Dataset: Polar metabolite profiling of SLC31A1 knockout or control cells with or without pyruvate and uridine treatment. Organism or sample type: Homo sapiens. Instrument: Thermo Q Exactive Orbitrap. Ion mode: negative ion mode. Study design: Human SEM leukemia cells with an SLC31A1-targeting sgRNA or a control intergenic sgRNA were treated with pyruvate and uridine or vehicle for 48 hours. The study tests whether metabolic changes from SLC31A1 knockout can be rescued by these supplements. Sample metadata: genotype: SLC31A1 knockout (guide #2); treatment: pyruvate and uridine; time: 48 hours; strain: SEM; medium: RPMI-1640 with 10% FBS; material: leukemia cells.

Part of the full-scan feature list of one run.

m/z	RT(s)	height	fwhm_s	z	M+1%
305.016	482	3.0e5	7	-	-
283.056	482	3.0e5	6	-	-
343.052	482	1.9e5	9	-	-
377.035	482	1.9e5	4	-	-
391.065	482	1.6e5	4	-	-
291.084	483	5.1e5	27	-	-
469.031	483	7.9e4	15	-	-
149.045	483	5.9e5	13	-	-
374.081	483	2.7e5	4	-	-
311.052	483	2.3e5	9	-	-
348.057	483	2.2e5	10	-	-
234.062	483	2.2e5	6	-	-
244.023	483	1.6e5	4	-	-
315.057	483	1.6e5	7	-	-
365.073	483	1.5e5	4	-	-
359.063	483	1.4e5	4	-	-
237.062	483	1.3e5	4	-	-
319.031	483	1.3e5	4	-	-
288.971	483	1.2e5	4	-	-
214.996	485	1.2e6	9	-	-
282.055	485	1.1e6	10	-	-
228.010	485	4.1e5	3	-	-
102.020	485	2.3e5	6	-	-
229.035	485	2.1e5	4	-	-
331.029	485	1.8e5	24	-	-
403.556	485	1.7e5	12	-	-
375.999	485	1.6e5	12	-	-
312.066	485	1.6e5	4	-	-
405.029	486	7.3e4	9	-	-
383.047	486	1.2e6	8	1	23
257.981	486	7.9e5	3	-	-
226.012	486	7.8e5	31	-	-
86.001	486	4.5e5	9	-	-
216.994	486	4.5e5	10	-	-
288.041	486	4.3e5	13	-	-
390.036	486	3.7e5	9	-	-
351.094	486	2.7e5	10	-	-
264.073	486	2.7e5	4	-	-
292.068	486	2.4e5	4	-	-
285.025	486	2.4e5	27	1	8
